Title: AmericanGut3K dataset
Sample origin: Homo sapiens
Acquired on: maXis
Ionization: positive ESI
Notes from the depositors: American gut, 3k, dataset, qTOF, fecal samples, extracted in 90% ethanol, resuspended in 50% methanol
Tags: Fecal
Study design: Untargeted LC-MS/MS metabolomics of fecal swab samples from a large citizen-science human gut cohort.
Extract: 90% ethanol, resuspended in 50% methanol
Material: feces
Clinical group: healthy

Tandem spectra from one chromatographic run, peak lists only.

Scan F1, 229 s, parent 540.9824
87.0452 17
89.0586 100
124.0223 11
133.0835 66
155.1008 25
166.0884 19
168.1071 11
177.1099 39
209.7588 32
210.1135 32
218.0997 13
221.1219 26
232.1296 46
240.1212 11
279.8220 11
397.2413 12
535.9828 12
537.9503 19

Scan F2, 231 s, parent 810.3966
89.0615 13
165.0406 9
196.0699 16
304.1350 10
359.1579 12
373.2383 11
458.2020 10
470.2538 9
501.6554 9
591.2503 11
612.3308 10
613.2825 12
647.3308 11
712.2466 9
721.3593 8
722.2170 11
748.3788 14
810.3973 100

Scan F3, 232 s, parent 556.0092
89.0580 54
102.0671 13
103.0386 11
113.0590 11
124.0811 10
133.0859 100
146.0930 21
155.1004 30
166.0880 19
177.1123 28
188.1047 21
199.1288 14
221.1360 39
232.1332 12
243.1504 13
254.1475 15
265.1631 9
548.3189 10

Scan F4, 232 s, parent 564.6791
80.0535 17
89.0594 90
102.0676 23
124.0790 17
133.0852 100
134.0905 6
146.0907 8
155.0986 51
168.1075 7
177.1130 51
188.1037 10
199.1260 25
210.1182 12
221.1411 41
243.1496 12
265.1649 16
371.2245 6
562.2180 6

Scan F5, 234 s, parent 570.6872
80.0540 21
89.0567 34
103.0387 19
124.0788 14
133.0852 33
144.0781 21
155.1041 17
166.0917 27
177.0869 19
177.1105 100
178.1140 17
188.1044 20
195.0947 15
221.1361 21
221.1542 16
243.1543 23
287.1755 22
397.2347 17

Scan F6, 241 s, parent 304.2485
100.0737 7
113.0545 7
118.0867 35
146.0784 8
152.1078 7
159.0853 11
159.1195 7
164.0894 12
179.0643 6
180.1055 15
195.0957 12
212.9506 11
261.2257 7
280.0460 8
281.0502 9
302.2001 7
302.6740 11
304.2450 100

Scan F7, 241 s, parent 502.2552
89.0596 21
93.0678 7
124.0817 12
133.0855 41
146.0935 11
155.0988 9
166.0469 7
177.1148 11
209.1474 7
225.1012 8
232.1291 7
239.1181 6
292.2184 8
345.1457 100
346.1436 21
349.1918 8
500.2802 7
502.2592 8

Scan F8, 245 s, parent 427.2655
117.0915 15
126.0937 8
136.0453 11
145.1009 9
159.0741 10
240.1950 9
250.0183 9
260.1120 8
289.1063 9
291.2212 13
299.1507 8
325.1465 14
337.2270 15
355.2504 9
425.1259 8
425.1742 22
425.2380 9
427.2683 100

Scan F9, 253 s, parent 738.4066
89.0584 11
126.0931 10
166.0865 12
180.1008 100
181.1017 36
195.0858 11
246.7598 10
261.0879 15
305.1842 14
309.1446 18
333.9920 12
364.1721 14
407.0302 10
434.2337 43
435.2421 33
507.4035 12
721.1663 10
738.4083 23

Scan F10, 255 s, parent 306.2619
80.0488 11
89.0585 11
128.0610 9
155.0880 11
166.1104 7
168.0984 7
182.1064 9
196.9731 10
220.9716 8
249.0194 12
258.2639 12
271.1884 9
275.1725 8
276.1668 10
296.1438 13
301.0862 10
304.2475 8
306.2596 100

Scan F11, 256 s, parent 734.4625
115.0724 5
173.1346 9
180.0983 16
295.2015 8
313.2178 40
341.2116 35
359.2217 100
360.2270 9
371.2228 6
375.2111 6
376.2552 6
379.0522 5
381.2047 52
382.2104 7
433.2044 8
506.0940 6
535.2811 7
581.3290 6

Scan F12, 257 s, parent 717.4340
83.0482 6
185.1315 8
190.1165 7
199.1433 7
229.1121 8
255.1615 7
271.2021 11
313.2197 21
314.2249 8
341.2144 17
357.0381 7
359.2186 100
360.2204 70
403.1849 9
438.1093 7
455.7409 8
461.7909 8
715.4230 8

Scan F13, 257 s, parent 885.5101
255.0316 10
343.1582 12
381.2120 9
406.2591 9
425.9869 10
508.2392 21
509.3259 9
510.2574 9
614.2650 11
635.2936 11
635.3462 32
636.3436 21
684.8788 10
686.4022 10
760.4310 19
761.4291 10
786.1225 10
885.5105 100

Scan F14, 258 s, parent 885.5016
199.1245 17
257.9725 11
299.2017 11
343.1621 25
350.2372 13
445.3756 10
450.2572 10
456.2956 11
480.1723 11
483.2275 10
613.3187 10
635.3637 21
760.4053 15
761.4570 12
823.7643 14
883.4811 17
883.5443 15
885.5116 100

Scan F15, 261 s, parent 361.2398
121.1023 54
133.0950 43
137.0936 58
145.1051 57
193.1289 37
203.1360 56
225.1652 45
243.1747 38
251.1801 40
269.1868 100
270.1963 35
285.1783 37
287.1992 40
297.2165 37
307.2003 47
326.2256 39
343.2282 89
359.2028 48

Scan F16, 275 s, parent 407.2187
182.9109 5
208.0924 6
217.1149 8
222.1653 6
239.0347 6
263.0799 19
268.1856 5
281.0811 9
309.0863 7
309.1596 5
337.2080 8
342.2037 7
354.1196 5
358.1966 7
361.1799 7
374.0087 6
388.1719 5
407.2150 100

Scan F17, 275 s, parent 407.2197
103.9509 7
131.1135 7
133.1006 8
147.1206 8
185.1325 8
187.0401 8
255.1068 8
263.0927 9
276.8328 10
285.2037 8
309.0866 8
345.1425 7
345.9988 7
378.9820 7
398.4893 7
405.0523 10
405.1819 12
407.2218 100

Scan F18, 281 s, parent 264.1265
148.0615 6
149.0662 5
164.0122 18
166.0058 13
178.9415 18
179.0358 11
180.0508 7
193.0355 6
196.0355 8
196.0649 86
197.0621 17
198.0671 5
201.1263 7
206.1996 6
208.0362 7
208.0647 94
209.0678 17
264.1264 100

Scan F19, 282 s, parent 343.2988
130.0794 5
141.0909 4
159.1110 4
177.1213 6
181.1034 6
183.1147 6
183.1683 5
212.1086 5
223.1665 5
240.2315 100
241.1103 5
241.2352 30
251.1650 7
299.0797 5
309.2845 5
341.1702 7
341.2028 6

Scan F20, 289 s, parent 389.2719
97.0654 9
109.0640 16
109.1049 8
119.0821 11
129.0683 9
133.1023 17
163.1508 8
209.1331 10
225.1684 8
227.1525 8
241.1571 8
274.9721 10
322.2610 9
323.2457 10
335.2357 16
353.2469 18
387.2036 8
389.2704 100

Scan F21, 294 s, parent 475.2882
97.0972 3
102.0560 3
123.1167 3
137.0552 3
137.1339 3
149.1312 4
167.0060 3
173.1460 2
229.1595 3
285.0251 3
407.0582 3
407.1182 5
412.1230 11
428.1279 3
430.1359 13
455.3111 3
459.2045 3
475.2886 100

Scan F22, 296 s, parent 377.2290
87.0477 8
133.9516 7
170.0827 10
203.1137 9
207.0999 8
227.2087 10
245.9362 8
249.2099 7
258.9982 11
261.1849 8
271.0989 9
289.8730 9
303.0666 7
331.2183 11
337.1266 11
373.1365 13
375.2656 8
377.2277 100

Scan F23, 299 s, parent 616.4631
175.1303 43
212.9157 85
243.9420 63
245.9375 100
246.9214 52
247.9291 72
267.9435 65
274.9361 41
285.9506 43
289.9445 63
349.9624 43
393.9661 42
455.9860 56
475.9984 65
477.9918 67
540.0027 57
558.0138 42
616.4719 76

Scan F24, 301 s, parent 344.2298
121.0641 100
135.0806 9
135.1151 27
161.0955 11
163.1469 12
173.0952 10
175.1142 6
215.1410 8
267.1717 8
269.1890 35
270.1907 7
297.2192 18
298.2248 7
307.2048 10
325.2180 28
326.2151 4
344.2316 14

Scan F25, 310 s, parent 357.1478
150.0342 4
175.1124 4
177.1612 5
178.0541 5
182.1545 7
247.0853 4
275.0478 5
305.0638 4
309.0392 4
313.1791 6
314.1860 4
315.1794 4
331.1990 3
332.2007 16
333.1891 9
340.1935 4
355.2533 10
357.1470 100

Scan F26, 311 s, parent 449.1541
117.0725 10
179.9846 10
187.0206 12
216.9930 8
277.0048 10
309.2424 17
383.0953 31
403.1208 9
403.1378 11
417.1894 8
421.1347 39
422.1417 11
426.1364 66
427.1439 9
444.1479 100
445.1499 24
446.1448 11
446.1945 10

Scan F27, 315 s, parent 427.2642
85.0972 4
113.0581 4
173.1303 5
203.1769 4
203.8654 4
251.1232 5
270.9620 4
279.1776 4
285.2410 100
286.2429 12
387.0499 4
408.2474 16
424.3351 6
427.2700 10

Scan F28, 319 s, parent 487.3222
117.0684 8
178.0000 9
222.1231 9
233.1879 9
267.1781 9
269.0151 9
277.0214 10
297.0369 11
359.0956 12
381.0889 14
419.1352 9
419.1703 14
421.1415 20
426.1382 23
437.1876 17
444.1501 61
449.1596 13
487.3212 100

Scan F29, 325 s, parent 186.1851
104.0631 7
117.9841 10
127.0902 7
131.9715 8
186.1819 100

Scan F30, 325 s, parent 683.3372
165.1279 7
218.9755 8
243.0829 9
305.2069 7
357.1471 100
358.1490 20
369.1705 7
371.1616 52
375.1580 14
387.1947 8
421.2393 7
437.2091 7
534.9331 7
541.3098 8
645.3243 7
659.3162 7
679.4397 12
681.4614 10

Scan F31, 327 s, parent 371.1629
111.0432 8
121.0636 8
139.0704 9
142.9980 6
147.0768 11
151.0968 7
170.9401 8
203.1786 7
216.0327 8
276.2040 7
285.1576 7
310.2103 10
328.1983 8
337.2928 10
351.2406 11
369.2505 14
369.3265 9
371.1643 100

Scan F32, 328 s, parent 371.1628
97.0204 6
125.0232 10
143.0981 7
148.0830 5
161.0923 6
172.0518 6
173.0076 7
174.1006 6
185.0983 8
213.1483 6
235.1669 6
259.1992 5
267.2141 5
308.2247 5
329.2067 8
334.2268 7
346.2075 8
371.1610 100

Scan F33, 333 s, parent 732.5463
89.0536 18
117.0858 25
131.0705 18
175.1347 36
176.1325 17
257.1801 17
288.1495 16
295.2258 17
371.1635 17
389.1733 19
403.2268 18
449.0899 17
530.5863 16
542.2622 18
659.1165 20
689.3943 22
715.5299 35
732.5510 100

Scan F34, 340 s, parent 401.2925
95.0812 43
109.0629 43
115.9539 55
118.9653 43
133.9688 78
227.9623 53
247.9359 62
346.9924 53
354.2202 48
356.9918 95
366.9945 72
368.0001 50
368.2427 53
377.0118 75
378.0080 58
378.0324 78
388.0049 48
399.2690 100

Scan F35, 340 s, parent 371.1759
109.0997 4
121.0642 100
121.0982 6
122.0685 8
123.1160 5
135.0786 6
135.1164 4
147.0804 27
159.0772 5
161.0960 19
173.0956 8
219.1747 14
237.1869 9
238.1843 7
335.2375 13
336.2366 5
353.2486 27
354.2486 5

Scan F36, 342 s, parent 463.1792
131.0874 16
325.2737 100
326.2797 26
355.0745 17
381.1017 17
385.1934 15
395.0988 18
418.1459 15
435.1520 79
436.1617 19
440.1552 45
441.1560 21
442.1637 23
445.2811 17
451.1829 16
458.1662 59
459.1384 16
460.1732 22

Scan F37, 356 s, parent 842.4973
103.0410 8
185.1311 7
195.0031 20
339.2940 10
441.2462 7
459.2489 44
460.2555 18
502.2904 100
503.2929 27
504.2930 8
573.2193 7
646.6931 7
719.3494 8
780.4023 7
781.3992 10
839.4134 38
839.5024 9
840.4189 17

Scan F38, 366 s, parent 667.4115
86.1045 47
89.0584 55
133.0836 85
177.1132 37
195.7716 22
199.1270 39
203.1169 22
221.1404 46
247.2020 79
254.1414 37
287.1621 25
311.2003 24
451.2229 27
537.2955 28
625.3629 23
665.4175 63
665.7503 64
667.4085 100

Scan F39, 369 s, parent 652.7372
85.0982 19
87.0422 18
89.0581 56
121.0640 14
133.0847 100
177.1102 52
188.1033 17
199.1254 21
221.1394 35
232.1327 14
247.2024 19
291.2361 17
333.7226 15
407.2013 26
451.2275 24
650.7429 42
651.0819 63
652.7304 82

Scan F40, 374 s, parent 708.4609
87.0430 4
89.0591 13
133.0854 11
155.0977 4
177.1134 8
199.1276 4
221.1391 5
291.2313 7
705.4222 94
705.9255 67
706.4277 30
706.9209 10
708.4595 100

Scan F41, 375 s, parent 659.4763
87.0442 4
89.0596 11
133.0846 23
177.1114 12
227.2002 100
228.2039 14
247.2050 8
641.4434 11
642.4534 6
650.4046 4
650.9089 4
656.4423 9
659.4759 26

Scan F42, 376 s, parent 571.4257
89.0596 9
133.0858 10
177.1116 6
227.2001 100
228.2025 13
553.3936 15
554.4006 6
571.4263 12

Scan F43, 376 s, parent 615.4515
89.0582 12
133.0863 18
177.1113 12
221.1401 6
227.1999 100
228.2036 15
247.2046 4
291.2320 5
597.4218 18
598.4273 5
606.3790 6
615.4494 15

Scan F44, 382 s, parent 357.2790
81.0693 7
109.0994 15
119.0821 8
121.1007 14
123.1145 12
128.0643 6
147.1190 11
148.1198 8
161.0948 11
161.1351 9
175.1462 14
187.1475 8
195.1316 10
223.1704 9
243.2125 8
261.1791 7
301.6693 8
357.2796 100

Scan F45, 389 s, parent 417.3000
85.0658 32
97.0982 30
109.0970 29
124.0821 29
131.0841 27
137.0585 100
143.0187 42
165.0533 30
166.0986 35
173.1338 31
177.0928 65
179.1039 27
210.1679 35
232.1897 27
272.1685 27
381.2952 39
399.2944 68
402.3305 35

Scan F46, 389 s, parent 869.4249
89.0599 42
126.0952 36
133.0831 26
205.1636 31
211.1508 36
243.0850 30
338.7050 30
437.1929 35
493.1859 26
534.3370 26
571.3524 26
750.3820 30
796.5670 26
810.4066 100
820.9228 26
851.5830 29
859.5007 31
867.4644 95

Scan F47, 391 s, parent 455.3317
99.0798 8
115.0379 16
115.0747 10
131.0839 9
185.0244 9
233.1556 7
239.1478 7
254.1407 7
271.2320 7
279.2182 9
329.1638 8
333.2831 7
339.2845 7
403.2817 9
414.9608 7
438.3139 10
441.3130 13
455.3385 100

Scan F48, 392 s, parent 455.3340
82.9449 6
83.0848 7
113.0604 11
115.0335 9
121.0646 7
161.1280 6
177.1095 6
209.1153 6
231.1556 7
304.2444 7
310.3247 9
413.1861 10
417.7079 6
438.4594 6
441.3199 9
453.1857 7
453.3170 7
455.3357 100

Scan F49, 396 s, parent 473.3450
119.0840 4
127.1106 4
135.1138 7
140.9852 4
149.1371 4
153.0965 4
164.1500 4
174.0782 4
186.0818 5
231.2075 5
238.9516 5
245.1888 4
292.2210 4
293.2480 4
363.1784 8
364.1637 6
470.7755 5
473.3456 100

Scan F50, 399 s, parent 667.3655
133.0839 8
253.2213 7
285.2435 5
427.2862 7
486.3440 9
487.3094 5
547.3196 8
605.3517 14
606.3833 6
607.3409 13
608.3484 11
663.4633 6
664.3754 9
664.4208 7
664.4728 21
665.3406 6
665.3843 27
667.3681 100

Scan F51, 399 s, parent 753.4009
133.0880 10
211.1355 10
513.3116 19
552.3671 8
571.3105 13
617.3929 9
633.3577 10
639.2964 8
691.3975 9
693.3857 23
694.3945 9
736.4899 7
736.7687 8
749.4467 8
750.4744 14
751.4216 49
751.5165 30
753.4040 100

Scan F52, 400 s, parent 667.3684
89.0570 9
229.1962 9
325.1190 7
325.2808 9
427.2821 10
487.2967 9
487.3364 9
547.3250 28
548.3280 15
605.3742 9
607.3512 21
663.4617 9
664.3884 7
664.4427 6
665.2925 7
665.3884 49
665.4706 12
667.3671 100

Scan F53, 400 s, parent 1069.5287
149.0927 7
173.1338 11
183.1132 6
223.1440 10
251.1857 9
707.4188 8
709.3972 9
769.4179 9
830.4336 16
889.4705 16
949.4916 13
950.5012 14
1009.4862 9
1009.5278 7
1010.5107 8
1066.5115 8
1067.5424 37
1069.5228 100

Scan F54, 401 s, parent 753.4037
173.1277 6
177.1091 4
312.2749 4
453.2964 7
593.8082 4
633.3646 4
633.4399 4
634.3779 4
691.3973 8
693.3770 14
693.4586 5
694.3792 4
716.0702 5
749.4705 4
750.3975 8
751.4174 29
751.5054 11
753.4025 100

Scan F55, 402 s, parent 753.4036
121.0981 6
133.1020 8
185.1322 7
222.7973 5
372.1485 8
453.2959 13
603.3500 6
633.3593 14
634.3669 7
691.4179 7
693.3884 19
693.6803 6
694.3856 9
749.4381 7
751.4268 28
751.5027 8
751.8176 6
753.4045 100

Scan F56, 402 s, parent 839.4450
177.1105 10
424.9060 11
477.3191 11
479.3300 10
599.3576 24
658.4362 14
659.3884 12
660.4006 11
668.5910 12
719.4141 13
777.4417 23
779.4209 44
835.4470 17
835.5143 13
836.4499 20
836.5007 16
837.4533 67
839.4540 100

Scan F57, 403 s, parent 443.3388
116.0560 4
120.0894 6
121.1011 5
138.1409 5
165.0884 8
189.1299 4
203.1408 5
215.1778 5
227.1391 4
243.1449 6
245.2270 4
252.1889 4
269.2196 5
281.2326 4
409.3466 4
410.3477 5
440.3189 3
443.3382 100

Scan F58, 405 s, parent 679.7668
89.0589 100
110.1034 29
133.0848 78
177.1109 35
243.8487 26
254.1555 33
297.1630 25
375.2562 26
379.2516 29
559.3507 46
607.0337 34
619.3450 45
677.1548 34
677.3221 32
677.3979 32
677.4382 59
678.1328 72
679.7693 47

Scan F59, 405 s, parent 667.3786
89.0566 28
123.1216 25
133.0849 34
147.1193 31
177.1181 34
221.1359 37
427.2760 32
485.3336 26
487.3015 38
547.3248 63
607.3453 100
608.3483 45
663.4719 25
664.3759 43
664.4191 31
664.4662 50
665.3864 98
665.7704 56

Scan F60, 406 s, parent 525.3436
81.0333 5
93.0693 7
113.0523 5
117.0896 14
135.1131 7
137.1315 5
173.1305 6
197.0893 5
203.0440 5
223.1729 5
233.1733 7
274.1232 5
386.7892 7
403.2982 7
475.3405 7
522.3558 6
523.2430 7
525.3493 100

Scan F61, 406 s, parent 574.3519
89.0602 7
133.0581 23
141.0646 8
144.0086 6
175.1532 6
202.0506 23
226.0779 10
258.0552 7
276.0638 100
277.0698 9
278.0615 12
320.2745 11
334.1072 28
379.2820 9
439.3057 11
442.2981 7
571.4150 8
572.0327 7

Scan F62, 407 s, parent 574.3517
131.0795 9
133.0595 55
202.0493 31
207.7863 10
226.0825 12
244.0847 9
276.0661 100
277.0663 13
331.2564 13
334.1035 18
379.2865 13
442.2900 11
444.3239 11
497.3402 11
499.3269 28
499.3726 12
500.3344 10
557.4325 10

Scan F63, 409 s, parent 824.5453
79.0533 4
159.1201 4
169.1099 4
222.1383 4
242.2796 7
255.2268 7
290.9290 4
529.3440 4
583.3406 4
593.3320 5
595.3256 6
720.2088 4
735.1417 4
763.3915 4
781.2465 4
820.5583 5
822.4698 4
824.5401 100

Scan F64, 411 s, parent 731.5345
89.0601 9
133.0841 5
255.2307 100
256.2352 22
257.2399 4
611.3835 4
713.5119 4
714.5085 6
731.5267 8

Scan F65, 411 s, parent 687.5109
89.0584 9
133.0867 5
255.2325 100
256.2340 23
669.4761 9
670.4755 6
687.5118 25

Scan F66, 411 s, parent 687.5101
89.0594 5
133.0821 5
255.2313 100
256.2367 27
669.4825 12
670.4859 9
687.5084 31

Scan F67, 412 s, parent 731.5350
89.0580 6
133.0830 12
133.1041 9
199.1159 6
255.2304 100
256.2331 22
273.1732 6
313.2685 7
371.2977 11
432.3087 5
455.0383 6
473.6993 6
491.3829 8
627.6572 6
670.8715 6
713.5197 16
728.4210 6
729.4351 6

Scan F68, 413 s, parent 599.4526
133.0877 4
255.2317 100
256.2348 14
581.4219 14
599.4539 9

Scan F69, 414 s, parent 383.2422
121.1011 4
129.0583 6
159.1196 10
184.8948 4
221.8000 4
247.2483 9
281.3178 4
323.1494 7
363.8580 7
364.2787 6
365.2985 5
381.3301 16
383.2422 100

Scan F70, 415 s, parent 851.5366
87.0441 7
183.1173 6
203.1288 10
261.1687 7
491.3148 7
551.3388 7
552.3434 6
611.3671 12
669.3610 5
731.4039 9
791.4150 14
805.5345 9
847.5589 6
848.4974 6
848.5784 7
848.9943 10
849.4739 9
851.5336 100

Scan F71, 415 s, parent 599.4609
255.2317 100
256.2334 12
581.4297 14
582.4052 4
599.4521 16

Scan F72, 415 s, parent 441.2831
93.0694 10
107.0305 7
115.9573 6
166.9857 7
177.1698 4
200.0477 6
237.1000 6
243.1754 6
267.2094 5
315.1921 5
401.2524 8
422.3673 11
423.3287 8
424.3759 7
430.7941 5
438.3821 5
438.5013 5
441.2839 100

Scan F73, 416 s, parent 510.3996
89.0589 5
142.0221 5
142.9375 20
177.1166 6
255.2316 100
256.2352 20
493.3748 13
494.3746 6
510.3955 8

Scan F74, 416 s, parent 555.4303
255.2307 100
256.2341 24
319.2632 4
537.4005 13
538.4064 7
552.2614 8
553.3350 11
555.4255 5
